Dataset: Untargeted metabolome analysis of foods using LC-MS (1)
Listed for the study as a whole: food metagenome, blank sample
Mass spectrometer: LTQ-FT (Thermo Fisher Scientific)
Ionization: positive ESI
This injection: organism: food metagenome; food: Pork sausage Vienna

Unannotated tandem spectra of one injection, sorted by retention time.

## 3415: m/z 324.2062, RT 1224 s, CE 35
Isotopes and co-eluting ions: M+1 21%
m/z=268.2309 abundance=1000

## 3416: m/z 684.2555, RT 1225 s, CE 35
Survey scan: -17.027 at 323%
m/z=375.0396 abundance=163; m/z=417.2341 abundance=278; m/z=429.3456 abundance=609; m/z=449.3764 abundance=342; m/z=537.1873 abundance=338; m/z=542.1078 abundance=277; m/z=557.2272 abundance=1000; m/z=570.2412 abundance=174; m/z=603.1428 abundance=191; m/z=666.0663 abundance=434; m/z=667.0765 abundance=182; m/z=668.2204 abundance=152; m/z=673.9124 abundance=164

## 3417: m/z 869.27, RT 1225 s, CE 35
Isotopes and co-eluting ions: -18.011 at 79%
m/z=414.3320 abundance=228; m/z=504.3555 abundance=248; m/z=527.7382 abundance=1000; m/z=757.7697 abundance=248; m/z=851.3688 abundance=877

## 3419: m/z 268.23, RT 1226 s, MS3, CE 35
m/z=212.0297 abundance=1000; m/z=252.1371 abundance=60

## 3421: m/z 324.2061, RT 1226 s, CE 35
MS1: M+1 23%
m/z=268.1564 abundance=1000

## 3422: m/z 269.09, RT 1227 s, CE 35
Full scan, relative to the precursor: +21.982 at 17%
m/z=136.8936 abundance=1000; m/z=251.1828 abundance=119

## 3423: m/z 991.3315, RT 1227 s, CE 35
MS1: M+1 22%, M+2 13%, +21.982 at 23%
m/z=265.5808 abundance=1000; m/z=731.1447 abundance=137; m/z=981.3457 abundance=446

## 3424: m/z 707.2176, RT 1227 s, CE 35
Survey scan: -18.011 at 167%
m/z=365.1909 abundance=1000; m/z=530.7118 abundance=62; m/z=560.4280 abundance=44; m/z=571.4097 abundance=51

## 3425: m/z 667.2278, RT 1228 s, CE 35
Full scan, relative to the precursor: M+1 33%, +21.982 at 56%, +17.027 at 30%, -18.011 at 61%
m/z=325.1383 abundance=157; m/z=462.6705 abundance=156; m/z=513.5486 abundance=209; m/z=521.1291 abundance=514; m/z=532.0705 abundance=192; m/z=548.3470 abundance=327; m/z=622.4000 abundance=161; m/z=649.9016 abundance=1000

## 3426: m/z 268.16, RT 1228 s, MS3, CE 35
m/z=212.0735 abundance=1000; m/z=252.1084 abundance=95

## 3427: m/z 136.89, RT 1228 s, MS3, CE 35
m/z=95.0514 abundance=1000; m/z=129.7932 abundance=998

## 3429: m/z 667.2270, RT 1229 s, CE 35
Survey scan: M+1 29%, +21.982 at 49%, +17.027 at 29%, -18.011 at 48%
m/z=286.7249 abundance=302; m/z=469.7636 abundance=207; m/z=506.2744 abundance=123; m/z=512.7440 abundance=303; m/z=527.1439 abundance=228; m/z=538.4734 abundance=81; m/z=547.0123 abundance=52; m/z=607.1007 abundance=76; m/z=648.7109 abundance=1000; m/z=650.1651 abundance=403

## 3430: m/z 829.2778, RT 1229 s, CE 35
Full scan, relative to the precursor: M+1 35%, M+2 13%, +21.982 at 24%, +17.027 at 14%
m/z=335.4097 abundance=1000; m/z=487.4867 abundance=879

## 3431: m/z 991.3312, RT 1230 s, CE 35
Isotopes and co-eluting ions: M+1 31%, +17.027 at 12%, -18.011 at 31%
m/z=507.8460 abundance=1000; m/z=582.8661 abundance=473

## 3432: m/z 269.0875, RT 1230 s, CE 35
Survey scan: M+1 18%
m/z=136.9184 abundance=1000; m/z=251.2109 abundance=124

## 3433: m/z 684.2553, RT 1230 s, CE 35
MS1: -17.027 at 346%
m/z=365.7587 abundance=146; m/z=480.9040 abundance=299; m/z=544.4404 abundance=999; m/z=649.0136 abundance=553; m/z=667.3596 abundance=1000

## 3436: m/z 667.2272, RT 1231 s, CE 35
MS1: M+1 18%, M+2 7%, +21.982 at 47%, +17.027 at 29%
m/z=325.0178 abundance=181; m/z=365.3837 abundance=195; m/z=374.3553 abundance=292; m/z=411.2081 abundance=128; m/z=470.4409 abundance=236; m/z=486.8141 abundance=708; m/z=555.8912 abundance=128; m/z=648.7145 abundance=159; m/z=650.2858 abundance=1000; m/z=663.8972 abundance=377

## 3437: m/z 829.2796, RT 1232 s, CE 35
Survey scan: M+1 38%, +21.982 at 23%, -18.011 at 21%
m/z=438.9442 abundance=125; m/z=486.8816 abundance=89; m/z=702.0673 abundance=95; m/z=810.7734 abundance=1000

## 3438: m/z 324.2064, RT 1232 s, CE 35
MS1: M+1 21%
m/z=212.0198 abundance=45; m/z=268.2169 abundance=1000

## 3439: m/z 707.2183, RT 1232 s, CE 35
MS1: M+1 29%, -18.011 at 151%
m/z=365.2682 abundance=1000; m/z=481.0911 abundance=51

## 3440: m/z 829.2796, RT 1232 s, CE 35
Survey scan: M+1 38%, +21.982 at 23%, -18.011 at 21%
m/z=488.1813 abundance=145; m/z=625.1234 abundance=663; m/z=705.0759 abundance=291; m/z=812.5551 abundance=1000

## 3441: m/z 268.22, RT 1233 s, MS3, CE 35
m/z=212.1368 abundance=1000; m/z=252.2353 abundance=55

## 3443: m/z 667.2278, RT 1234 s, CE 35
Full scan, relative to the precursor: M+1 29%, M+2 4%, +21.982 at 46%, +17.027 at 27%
m/z=269.2017 abundance=192; m/z=325.0292 abundance=696; m/z=390.7362 abundance=244; m/z=417.7841 abundance=181; m/z=430.3142 abundance=274; m/z=464.2854 abundance=230; m/z=486.6706 abundance=539; m/z=500.2718 abundance=136; m/z=514.3624 abundance=165; m/z=527.1014 abundance=214; m/z=551.1299 abundance=91; m/z=556.0850 abundance=249; m/z=648.7542 abundance=1000; m/z=650.1862 abundance=319

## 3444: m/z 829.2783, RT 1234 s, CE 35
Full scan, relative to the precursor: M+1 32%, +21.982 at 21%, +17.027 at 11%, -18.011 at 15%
m/z=325.1357 abundance=696; m/z=426.9648 abundance=845; m/z=465.8937 abundance=145; m/z=648.7286 abundance=1000; m/z=731.2670 abundance=590; m/z=740.5710 abundance=541; m/z=765.8129 abundance=542

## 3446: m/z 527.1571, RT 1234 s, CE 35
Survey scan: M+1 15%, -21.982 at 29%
m/z=305.2852 abundance=57; m/z=347.1552 abundance=426; m/z=365.1600 abundance=1000; m/z=366.2502 abundance=45; m/z=467.2325 abundance=272; m/z=509.3304 abundance=175

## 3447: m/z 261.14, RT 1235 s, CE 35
m/z=85.9809 abundance=67; m/z=148.0167 abundance=1000; m/z=215.0841 abundance=49; m/z=243.1125 abundance=304

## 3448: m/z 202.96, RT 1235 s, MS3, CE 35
m/z=142.9007 abundance=1000; m/z=185.1911 abundance=265

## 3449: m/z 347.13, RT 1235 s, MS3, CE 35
m/z=184.4344 abundance=68; m/z=202.9801 abundance=90; m/z=211.6317 abundance=238; m/z=317.2274 abundance=1000; m/z=329.0369 abundance=344

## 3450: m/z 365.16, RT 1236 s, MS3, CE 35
m/z=185.0145 abundance=80; m/z=190.7224 abundance=64; m/z=203.0477 abundance=1000; m/z=274.8174 abundance=91; m/z=305.2715 abundance=493; m/z=347.2286 abundance=713

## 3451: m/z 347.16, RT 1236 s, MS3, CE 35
m/z=266.7194 abundance=1000
